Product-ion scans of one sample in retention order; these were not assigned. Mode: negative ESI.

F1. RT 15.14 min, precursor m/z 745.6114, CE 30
670.9435 / 330
499.2802 / 379
496.2187 / 285
368.2466 / 256
292.2364 / 249
251.1771 / 281
224.0563 / 1000
92.1035 / 250
78.0564 / 241
60.9738 / 289
58.9792 / 248

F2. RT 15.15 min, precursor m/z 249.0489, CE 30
154.9728 / 1000
112.9845 / 940

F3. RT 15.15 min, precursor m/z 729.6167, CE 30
334.0155 / 312
331.3839 / 349
224.7831 / 383
224.7705 / 1000
182.1313 / 289
179.0704 / 336
176.2060 / 357
150.9750 / 294
78.0335 / 270

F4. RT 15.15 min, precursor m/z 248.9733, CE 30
248.9734 / 1000
112.9844 / 5

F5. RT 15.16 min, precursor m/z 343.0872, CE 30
281.3076 / 36
231.1083 / 34
223.1212 / 37
179.9184 / 34
177.8815 / 41
176.1903 / 35
147.1312 / 35
112.9845 / 1000
94.0974 / 38
78.9847 / 33
68.9946 / 250

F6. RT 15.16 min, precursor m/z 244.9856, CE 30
180.9888 / 1000
118.9232 / 139

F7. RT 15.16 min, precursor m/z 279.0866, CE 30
243.1093 / 1000
228.1883 / 163
215.1146 / 800
141.9374 / 215
128.0091 / 767
118.9915 / 295
115.0504 / 235
112.9843 / 218
109.0631 / 159
100.9996 / 181
95.1129 / 209
92.0146 / 188

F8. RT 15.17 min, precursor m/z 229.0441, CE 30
196.9155 / 163
112.9845 / 1000
68.9945 / 277

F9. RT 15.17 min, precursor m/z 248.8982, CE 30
248.9011 / 657
154.9729 / 1000
112.9845 / 742

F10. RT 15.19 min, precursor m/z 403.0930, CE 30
321.7898 / 48
316.7683 / 40
221.7843 / 96
221.7706 / 130
158.9747 / 707
115.9196 / 1000
112.9846 / 91
102.1153 / 44
100.9325 / 693
66.0008 / 46
58.9331 / 31

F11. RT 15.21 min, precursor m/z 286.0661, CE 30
225.2180 / 38
217.9791 / 40
183.9126 / 89
112.9845 / 1000
106.9853 / 58
68.9945 / 252

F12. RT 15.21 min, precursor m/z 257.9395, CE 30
257.9392 / 1000
248.8888 / 9
246.1734 / 9
224.1174 / 20
224.1037 / 12
221.0815 / 9
212.9112 / 10
194.0676 / 8
184.0249 / 9
155.8647 / 9
151.9328 / 8
146.0886 / 9
145.9408 / 15
137.8476 / 9
128.0092 / 26
123.1083 / 9
112.9843 / 28
63.0714 / 8

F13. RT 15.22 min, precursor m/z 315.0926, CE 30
112.9845 / 1000
68.9945 / 237

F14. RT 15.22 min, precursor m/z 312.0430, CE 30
223.1248 / 33
223.1114 / 34
112.9845 / 1000
68.9944 / 140

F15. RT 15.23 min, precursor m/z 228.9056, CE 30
228.9056 / 99
196.9155 / 156
112.9845 / 1000
68.9945 / 271

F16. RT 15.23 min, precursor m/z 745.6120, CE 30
541.1722 / 1000
394.3141 / 864
225.1687 / 929
218.7750 / 880
73.8937 / 856

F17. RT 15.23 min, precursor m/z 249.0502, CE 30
154.9728 / 1000
112.9844 / 863

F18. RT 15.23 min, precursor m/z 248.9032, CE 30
154.9727 / 1000
112.9844 / 743

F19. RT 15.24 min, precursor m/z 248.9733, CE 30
248.9735 / 1000
154.9729 / 6
112.9846 / 7

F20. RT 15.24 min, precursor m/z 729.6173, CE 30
619.1040 / 926
537.9201 / 999
496.4158 / 805
466.3225 / 1000
460.0498 / 920
254.1827 / 936
225.1073 / 953
117.8363 / 867
91.0814 / 892
88.0975 / 747
78.0472 / 761
63.0654 / 819

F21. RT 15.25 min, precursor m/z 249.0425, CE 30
154.9730 / 1000
112.9845 / 743

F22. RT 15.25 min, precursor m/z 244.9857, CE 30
180.9888 / 1000
118.9231 / 131

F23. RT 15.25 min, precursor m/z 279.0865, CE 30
243.1109 / 905
225.1145 / 233
215.1148 / 1000
205.9283 / 188
128.0092 / 987
118.9915 / 300
113.0344 / 222
112.9842 / 274

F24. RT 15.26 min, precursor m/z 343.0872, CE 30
287.8430 / 38
157.0479 / 36
118.0859 / 39
112.9845 / 1000
109.8910 / 38
73.0091 / 39
68.9945 / 250

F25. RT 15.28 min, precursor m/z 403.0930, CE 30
356.7712 / 32
307.0814 / 31
214.7894 / 36
198.0652 / 33
191.9769 / 34
182.0099 / 35
158.9748 / 603
115.9197 / 1000
112.9844 / 71
100.9325 / 674
100.8704 / 39
87.0527 / 31

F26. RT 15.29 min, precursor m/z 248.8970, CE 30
248.8987 / 640
154.9729 / 1000
112.9845 / 711

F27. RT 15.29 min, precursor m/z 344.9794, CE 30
280.9829 / 1000
265.2635 / 108
263.7140 / 98
168.1064 / 102
112.9845 / 284
108.9715 / 93
68.9944 / 124

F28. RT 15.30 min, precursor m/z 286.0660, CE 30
217.9797 / 53
183.9127 / 118
112.9845 / 1000
106.9853 / 66
68.9945 / 224

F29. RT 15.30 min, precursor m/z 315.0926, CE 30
224.1244 / 34
112.9845 / 1000
68.9945 / 258

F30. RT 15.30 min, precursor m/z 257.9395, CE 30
257.9393 / 1000
229.9866 / 10
221.1214 / 62
217.9971 / 10
145.9403 / 10
128.1398 / 10
128.0092 / 27
116.8824 / 10
115.9197 / 10
114.9095 / 10
112.9845 / 20

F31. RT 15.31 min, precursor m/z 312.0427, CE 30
225.1224 / 35
223.1266 / 43
223.1118 / 48
112.9845 / 1000
68.9946 / 134

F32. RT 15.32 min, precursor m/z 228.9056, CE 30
228.9055 / 86
196.9155 / 130
112.9845 / 1000
68.9945 / 267

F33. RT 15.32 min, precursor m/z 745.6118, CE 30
696.9407 / 826
613.3898 / 1000
612.9227 / 902
587.7840 / 956
541.4045 / 803
538.3053 / 772
509.2424 / 906
470.0198 / 833
330.6850 / 927
290.0601 / 757
241.1374 / 896
159.0128 / 805

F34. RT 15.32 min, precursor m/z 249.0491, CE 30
154.9730 / 1000
112.9845 / 691

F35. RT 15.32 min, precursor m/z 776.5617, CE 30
773.8328 / 387
719.5622 / 400
577.4836 / 442
565.8885 / 392
466.3310 / 589
327.2334 / 1000
283.2431 / 977
281.8352 / 353
224.7777 / 905
221.9593 / 385
215.1735 / 438
154.9112 / 348
112.9168 / 382
75.1028 / 414
68.9584 / 368
68.9480 / 438
59.0126 / 429
58.9409 / 353

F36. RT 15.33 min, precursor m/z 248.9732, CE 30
248.9733 / 1000
154.9728 / 8
112.9844 / 7

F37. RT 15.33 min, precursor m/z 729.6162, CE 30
656.4932 / 1000
446.0556 / 727
345.8632 / 759
343.9863 / 787
209.0638 / 696
106.9733 / 688
68.0450 / 766

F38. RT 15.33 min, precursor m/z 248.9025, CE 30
154.9729 / 1000
112.9844 / 833

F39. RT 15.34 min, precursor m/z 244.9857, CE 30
222.8737 / 32
180.9888 / 1000
118.9230 / 81

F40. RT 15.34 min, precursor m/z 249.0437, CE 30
154.9731 / 1000
112.9845 / 808

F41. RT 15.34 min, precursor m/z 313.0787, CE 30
223.1027 / 85
144.9639 / 72
112.9845 / 155
91.0209 / 1000
74.9896 / 56

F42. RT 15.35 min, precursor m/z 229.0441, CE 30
196.9155 / 100
112.9845 / 1000
68.9945 / 279

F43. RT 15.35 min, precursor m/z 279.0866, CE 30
243.1095 / 782
224.9890 / 260
215.1149 / 1000
214.1491 / 159
212.0672 / 149
211.0640 / 159
131.8547 / 170
129.0735 / 145
128.0090 / 890
118.9912 / 294
115.0497 / 224
65.9318 / 196

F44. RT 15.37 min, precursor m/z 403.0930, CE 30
397.1929 / 43
237.9703 / 47
237.8614 / 45
224.8809 / 139
158.9747 / 677
122.0242 / 41
121.0045 / 40
115.9197 / 1000
112.9848 / 87
109.8506 / 39
100.9325 / 667
98.9732 / 37
52.0254 / 41

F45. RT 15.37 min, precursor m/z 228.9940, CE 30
196.9155 / 73
112.9845 / 1000
68.9945 / 265

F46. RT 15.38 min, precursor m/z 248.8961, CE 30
154.9729 / 1000
112.9844 / 965

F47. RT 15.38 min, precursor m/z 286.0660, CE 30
245.9693 / 38
225.1071 / 32
217.9795 / 50
183.9126 / 97
112.9845 / 1000
106.9852 / 73
68.9945 / 230

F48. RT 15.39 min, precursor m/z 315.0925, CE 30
224.1202 / 34
112.9845 / 1000
91.0209 / 130
68.9945 / 257

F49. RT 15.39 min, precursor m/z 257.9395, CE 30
257.9392 / 1000
224.1260 / 9
224.1124 / 28
160.7955 / 10
145.9405 / 14
144.0770 / 14
128.0093 / 38
66.9219 / 8
66.0163 / 10
59.0126 / 8
55.9873 / 8

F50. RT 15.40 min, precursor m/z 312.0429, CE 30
223.1146 / 74
112.9845 / 1000
68.9944 / 160

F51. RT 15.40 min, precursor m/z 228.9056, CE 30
228.9056 / 55
196.9155 / 84
112.9845 / 1000
68.9946 / 250

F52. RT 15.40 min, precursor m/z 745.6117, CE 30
570.9272 / 980
448.9885 / 934
427.9961 / 1000
336.3505 / 958
255.1575 / 962
92.0426 / 879
86.8641 / 814
58.9436 / 773

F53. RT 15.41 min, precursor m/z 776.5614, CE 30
750.8190 / 367
586.9695 / 412
466.3303 / 689
400.4044 / 323
327.2340 / 1000
315.6634 / 277
283.2435 / 949
224.7817 / 598
224.7704 / 646
180.7841 / 327
118.1357 / 279
66.0076 / 407
63.9674 / 309
59.0127 / 397
57.9355 / 283

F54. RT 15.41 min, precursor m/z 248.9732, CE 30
248.9734 / 1000
154.9730 / 11
112.9845 / 8

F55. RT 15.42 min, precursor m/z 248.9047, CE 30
154.9730 / 1000
112.9844 / 600

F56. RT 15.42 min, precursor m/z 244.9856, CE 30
180.9888 / 1000
118.9232 / 95

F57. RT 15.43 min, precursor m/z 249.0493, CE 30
249.0485 / 481
154.9729 / 1000
112.9844 / 641

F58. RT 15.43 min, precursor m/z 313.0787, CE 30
297.0457 / 33
296.2990 / 31
223.1090 / 61
223.0951 / 57
144.9637 / 115
112.9844 / 191
93.0002 / 40
91.0209 / 1000
74.9895 / 56
68.9944 / 47

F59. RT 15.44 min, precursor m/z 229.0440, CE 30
196.9153 / 101
112.9845 / 1000
68.9945 / 280

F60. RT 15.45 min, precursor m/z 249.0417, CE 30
154.9730 / 1000
112.9846 / 795

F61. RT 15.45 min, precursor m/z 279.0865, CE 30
260.9049 / 165
243.1095 / 727
215.1146 / 1000
185.1407 / 192
128.0091 / 766
118.9914 / 325
112.9844 / 426
82.9542 / 171
64.0777 / 201
64.0448 / 181

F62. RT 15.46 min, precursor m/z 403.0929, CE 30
353.2906 / 35
308.2746 / 37
306.2402 / 40
224.8871 / 42
224.8758 / 67
183.2157 / 48
181.2224 / 37
158.9747 / 677
116.9273 / 53
115.9196 / 1000
112.9845 / 52
100.9325 / 749
80.0222 / 38

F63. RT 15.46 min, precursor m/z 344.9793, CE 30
280.9835 / 1000
277.0475 / 82
196.9731 / 84
112.9845 / 207
77.9619 / 74
55.0329 / 65

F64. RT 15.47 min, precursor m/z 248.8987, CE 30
154.9730 / 1000
112.9845 / 864

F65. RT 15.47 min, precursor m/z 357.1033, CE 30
112.9845 / 1000
68.9945 / 225

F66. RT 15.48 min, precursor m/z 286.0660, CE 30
217.9794 / 38
183.9128 / 87
112.9845 / 1000
106.9851 / 57
68.9945 / 183

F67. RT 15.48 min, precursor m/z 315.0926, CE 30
224.1224 / 34
112.9845 / 1000
68.9945 / 224

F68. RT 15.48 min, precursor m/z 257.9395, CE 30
257.9392 / 1000
239.1108 / 12
224.1149 / 20
212.9115 / 9
171.9558 / 15
145.9408 / 19
128.0091 / 34
112.9845 / 17
87.0552 / 8
76.9978 / 8
58.0141 / 7
54.9543 / 9

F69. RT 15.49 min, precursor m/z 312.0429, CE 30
223.1234 / 38
223.1096 / 39
112.9845 / 1000
68.9945 / 144

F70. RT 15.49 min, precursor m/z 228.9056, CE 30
228.9056 / 95
196.9155 / 131
112.9845 / 1000
68.9945 / 263

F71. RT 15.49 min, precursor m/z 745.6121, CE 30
565.0070 / 971
413.4162 / 1000
326.8858 / 926
215.1583 / 960
122.1560 / 887

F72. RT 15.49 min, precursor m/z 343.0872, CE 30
316.6804 / 38
247.0006 / 42
135.1123 / 38
133.9670 / 47
112.9845 / 1000
94.9084 / 39
87.8866 / 39
69.0911 / 38
68.9945 / 247
63.9276 / 37
56.9613 / 37

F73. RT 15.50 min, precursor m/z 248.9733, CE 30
248.9734 / 1000
154.9730 / 7
112.9845 / 5

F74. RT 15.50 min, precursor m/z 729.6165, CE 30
653.9019 / 863
557.5959 / 905
549.6577 / 921
343.8819 / 870
253.3186 / 856
163.1554 / 1000
119.9688 / 715
82.9460 / 758

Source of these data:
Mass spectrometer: Thermo Q Exactive HF-X Orbitrap
Study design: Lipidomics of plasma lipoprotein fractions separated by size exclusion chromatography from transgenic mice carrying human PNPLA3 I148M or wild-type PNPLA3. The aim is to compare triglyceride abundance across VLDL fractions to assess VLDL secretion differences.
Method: reversed phase C30, polarity switching
Run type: pooled QC
Sample: sec fraction: QC Pool; sample source: Plasma VLDL Fraction; material: Blood (plasma)
Project: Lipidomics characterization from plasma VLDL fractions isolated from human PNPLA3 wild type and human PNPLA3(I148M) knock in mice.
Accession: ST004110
